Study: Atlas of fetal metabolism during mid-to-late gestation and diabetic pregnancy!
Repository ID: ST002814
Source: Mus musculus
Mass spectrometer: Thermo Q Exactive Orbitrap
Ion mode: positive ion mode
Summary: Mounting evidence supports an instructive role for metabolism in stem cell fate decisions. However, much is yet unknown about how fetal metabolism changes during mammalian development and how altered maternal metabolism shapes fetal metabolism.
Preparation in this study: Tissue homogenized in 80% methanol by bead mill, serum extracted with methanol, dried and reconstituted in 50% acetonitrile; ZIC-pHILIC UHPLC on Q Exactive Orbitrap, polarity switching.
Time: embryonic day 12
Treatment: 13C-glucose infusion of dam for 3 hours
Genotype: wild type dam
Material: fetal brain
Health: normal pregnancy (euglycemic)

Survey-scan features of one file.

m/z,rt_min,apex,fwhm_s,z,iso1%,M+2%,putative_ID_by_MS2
280.2832,1.61,6.6e5,23,-,-,-,
404.2174,1.61,6.3e5,25,-,-,-,
171.1010,1.61,6.1e5,29,-,-,-,
308.2935,1.61,5.7e5,28,-,-,-,
212.2001,1.61,5.5e5,28,-,-,-,
71.0852,1.61,5.4e5,25,-,-,-,
70.0650,1.61,5.2e5,28,-,-,-,
118.0650,1.61,4.9e5,22,-,-,-,
114.0912,1.61,4.7e5,28,-,-,-,
296.1223,1.61,4.6e5,17,-,-,-,
296.2019,1.61,4.6e5,14,-,-,-,
196.1690,1.61,4.2e5,28,-,-,-,
627.5275,1.61,4.1e5,25,-,-,-,
226.2158,1.61,4.0e5,33,-,-,-,
128.1067,1.61,4.0e5,17,-,-,-,
746.5667,1.61,3.9e5,25,-,-,-,
71.0842,1.61,3.6e5,22,-,-,-,
81.0693,1.61,3.5e5,23,-,-,-,
210.1846,1.61,3.4e5,28,-,-,-,
561.1803,1.61,3.4e5,23,2,83,-,
70.8197,1.61,3.4e5,25,-,-,-,
95.0849,1.61,3.0e5,31,-,-,-,
485.3562,1.61,3.0e5,20,-,-,-,
561.8789,1.61,2.6e5,23,-,-,-,
280.2625,1.66,2.8e8,28,1,20,2,
296.2572,1.66,5.4e7,25,1,21,2,C18H34NO2+
278.2470,1.66,3.2e7,23,1,19,6,
298.2728,1.66,2.9e7,25,1,20,2,
294.2416,1.66,2.6e7,23,1,20,-,
297.2888,1.66,2.5e7,28,1,19,2,
256.2625,1.66,1.6e7,34,1,17,2,
404.2053,1.66,1.4e7,23,1,21,5,C22H30NO6+
263.2360,1.66,8.5e6,28,1,18,4,C18H31O+
387.1787,1.66,3.9e6,25,1,22,-,
282.4074,1.66,3.2e6,25,1,20,-,
579.5440,1.66,2.5e6,23,1,35,-,
563.4054,1.66,2.2e6,17,1,40,-,
509.5020,1.66,1.8e6,25,1,36,-,
595.5392,1.66,1.4e6,20,1,41,-,
295.2730,1.66,1.3e6,25,-,-,-,
125.0959,1.66,1.2e6,22,-,-,-,
270.2418,1.66,1.1e6,20,-,-,-,
156.1378,1.66,1.1e6,36,-,-,-,
577.5294,1.66,1.0e6,23,1,36,-,
316.3195,1.66,9.3e5,25,-,-,-,
184.1690,1.66,7.2e5,22,-,-,-,
331.2942,1.66,6.7e5,17,-,-,-,
300.2886,1.66,6.1e5,31,-,-,-,
387.1913,1.66,5.5e5,28,-,-,-,
277.2152,1.66,5.2e5,22,-,-,-,
152.1065,1.66,5.1e5,28,-,-,-,
318.2389,1.66,4.9e5,25,-,-,-,
393.2134,1.66,4.7e5,23,-,-,-,
336.2472,1.66,4.4e5,25,-,-,-,
301.3198,1.66,4.2e5,31,-,-,-,
191.1636,1.66,3.9e5,28,-,-,-,
591.5079,1.66,3.8e5,25,-,-,-,
267.1215,1.66,3.7e5,23,-,-,-,
575.5121,1.66,3.4e5,25,-,-,-,
719.5751,1.66,3.0e5,25,-,-,-,
312.2519,1.70,6.0e6,25,1,21,-,C18H34NO3+
314.2676,1.70,5.1e6,23,1,18,-,
310.2363,1.70,4.3e6,23,1,28,-,
316.2833,1.70,2.4e6,22,1,21,-,
219.1865,1.70,2.3e6,20,1,13,-,
330.2624,1.70,2.1e6,28,1,25,-,
276.2315,1.70,1.7e6,22,1,16,-,
292.2258,1.70,1.7e6,25,-,-,-,
280.2786,1.70,1.6e6,28,-,-,-,
245.2255,1.70,1.5e6,28,1,22,17,
328.2467,1.70,1.4e6,22,1,18,-,
320.2548,1.70,1.3e6,25,1,21,-,
563.8942,1.70,1.1e6,31,1,38,-,
567.5709,1.70,1.1e6,31,-,-,-,
329.2786,1.70,9.4e5,23,-,-,-,
420.1998,1.70,8.5e5,22,1,33,-,
308.2208,1.70,7.6e5,22,-,-,-,
279.2309,1.70,7.5e5,23,-,-,-,
261.2205,1.70,6.9e5,28,-,-,-,
345.2733,1.70,6.8e5,25,-,-,-,
283.1165,1.70,6.7e5,20,-,-,-,
242.1740,1.70,5.0e5,20,-,-,-,
315.2993,1.70,4.4e5,20,-,-,-,
324.2160,1.70,4.3e5,22,-,-,-,
280.1973,1.70,4.3e5,31,-,-,-,
589.5640,1.70,4.2e5,25,-,-,-,
313.2838,1.70,3.8e5,14,-,-,-,
280.2974,1.70,3.4e5,22,-,-,-,
557.5029,1.70,3.3e5,14,-,-,-,
242.2103,1.70,3.1e5,14,-,-,-,
561.3949,1.70,3.0e5,22,-,-,-,
139.1112,1.70,2.9e5,31,-,-,-,
296.3920,1.70,2.9e5,14,-,-,-,
288.2884,1.75,3.2e6,25,-,-,-,
109.1012,1.75,1.7e6,22,-,-,-,
325.2473,1.75,1.6e6,20,-,-,-,
228.2314,1.75,1.6e6,28,-,-,-,
524.3689,1.75,1.5e6,25,1,32,-,
282.2471,1.75,1.5e6,28,-,-,-,
243.1820,1.75,1.4e6,34,2,38,-,
280.3852,1.75,1.4e6,22,1,21,-,
481.4712,1.75,1.3e6,20,1,37,-,
282.3034,1.75,1.3e6,31,-,-,-,
200.2002,1.75,1.2e6,23,-,-,-,
419.1685,1.75,1.2e6,22,-,-,-,
334.2491,1.75,9.8e5,25,-,-,-,
180.1588,1.75,9.2e5,14,-,-,-,
436.1949,1.75,9.0e5,20,-,-,-,
403.1734,1.75,7.2e5,22,-,-,-,
563.4630,1.75,6.2e5,22,-,-,-,
280.1338,1.75,5.6e5,28,-,-,-,
282.3486,1.75,5.5e5,20,-,-,-,
703.5723,1.75,5.4e5,31,-,-,-,
280.2327,1.75,5.2e5,28,-,-,-,
296.2749,1.75,4.9e5,25,-,-,-,
563.1815,1.75,4.8e5,23,-,-,-,
494.3224,1.75,3.9e5,20,-,-,-,
401.1581,1.75,3.9e5,14,-,-,-,
357.2369,1.75,3.9e5,23,-,-,-,
251.1845,1.75,3.8e5,14,-,-,-,
330.3355,1.75,3.7e5,17,-,-,-,
111.0803,1.75,3.4e5,31,-,-,-,
544.3377,1.75,3.2e5,23,-,-,-,
344.2421,1.75,3.0e5,25,-,-,-,
224.2002,1.75,2.8e5,28,-,-,-,
258.2782,1.80,6.6e6,20,1,16,-,
496.3377,1.80,4.2e6,20,1,26,-,LPC 16:0; C24H50NO7P [M+H]+
282.4004,1.80,2.9e6,36,1,18,-,
198.1482,1.80,2.6e6,23,1,17,9,
212.1638,1.80,2.5e6,23,1,11,-,
163.1323,1.80,2.4e6,14,-,-,-,
186.1483,1.80,1.8e6,17,-,-,-,
203.1384,1.80,1.4e6,20,-,-,-,
200.1638,1.80,1.3e6,23,-,-,-,
282.2330,1.80,1.2e6,25,-,-,-,
522.3538,1.80,8.2e5,20,-,-,-,
282.2430,1.80,8.1e5,36,-,-,-,
511.5180,1.80,7.9e5,22,-,-,-,
282.3078,1.80,7.9e5,31,-,-,-,
301.3112,1.80,6.8e5,39,-,-,-,
282.2176,1.80,6.5e5,34,-,-,-,
91.2862,1.80,6.3e5,31,-,-,-,
283.1518,1.80,6.0e5,17,-,-,-,
520.3376,1.80,4.7e5,23,-,-,-,
359.2526,1.80,4.3e5,31,-,-,-,
292.2389,1.80,3.8e5,17,-,-,-,
274.0829,1.80,3.5e5,14,-,-,-,
417.2763,1.80,3.5e5,11,-,-,-,
149.1320,1.80,3.3e5,31,-,-,-,
311.2315,1.80,3.2e5,14,-,-,-,
329.3148,1.80,2.8e5,20,-,-,-,
400.3404,1.80,2.6e5,17,-,-,-,
230.2470,1.85,1.6e7,17,1,14,-,
155.1061,1.85,4.0e6,20,1,10,-,
199.1435,1.85,2.5e6,14,1,9,-,
453.4034,1.85,2.0e6,17,1,25,-,
282.1476,1.85,1.3e6,37,-,-,-,
264.2080,1.85,6.3e5,14,-,-,-,
172.1920,1.85,4.1e5,20,-,-,-,
352.2443,1.85,3.7e5,17,-,-,-,
172.0717,1.85,3.4e5,23,-,-,-,
468.3068,1.85,2.8e5,20,-,-,-,
172.1326,1.89,5.6e7,23,1,9,-,C9H18NO2+
135.1012,1.89,1.6e6,11,-,-,-,
182.1534,1.89,1.3e6,34,-,-,-,
241.1901,1.89,1.1e6,11,-,-,-,
229.1903,1.89,8.5e5,11,-,-,-,
301.2838,1.89,6.9e5,14,-,-,-,
173.1166,1.89,6.1e5,23,-,-,-,
185.1279,1.89,5.3e5,14,-,-,-,
257.1847,1.89,5.0e5,11,-,-,-,
221.1640,1.89,3.2e5,11,-,-,-,
343.2940,1.89,2.7e5,11,-,-,-,
189.1591,1.89,2.6e5,20,-,-,-,
603.3396,1.94,1.5e7,11,1,32,7,
158.1170,1.94,6.8e6,26,1,9,-,
228.1586,1.94,3.7e6,11,-,-,-,
341.2419,1.94,2.5e6,11,1,19,-,
302.1949,1.94,2.3e6,8,-,-,-,
282.2225,1.94,1.8e6,20,-,-,-,
290.1948,1.94,1.1e6,8,-,-,-,
210.1481,1.94,1.1e6,36,1,16,-,
242.1378,1.94,8.1e5,11,-,-,-,
221.1690,1.94,7.9e5,17,2,28,-,
280.2081,1.94,6.4e5,17,-,-,-,
176.1275,1.94,6.1e5,11,-,-,-,
190.1432,1.94,5.4e5,11,-,-,-,
141.0905,1.94,4.8e5,26,-,-,-,
215.1746,1.94,4.2e5,11,-,-,-,
172.1074,1.94,4.0e5,23,-,-,-,
186.1117,1.94,3.3e5,11,-,-,-,
201.1590,1.98,5.4e7,8,1,11,-,
192.1588,1.98,5.1e7,11,1,9,-,Triisopropanolamine; C9H21NO3 [M+H]+
275.1414,1.98,2.2e7,11,-,-,-,C12H23N2O3S+
617.3188,1.98,7.3e6,11,-,-,-,
184.1326,1.98,5.2e6,11,-,-,-,
216.1587,1.98,2.7e6,11,-,-,-,
202.1431,1.98,1.8e6,23,1,11,-,
244.1535,1.98,1.3e6,11,-,-,-,
174.1483,1.98,8.6e5,11,-,-,-,
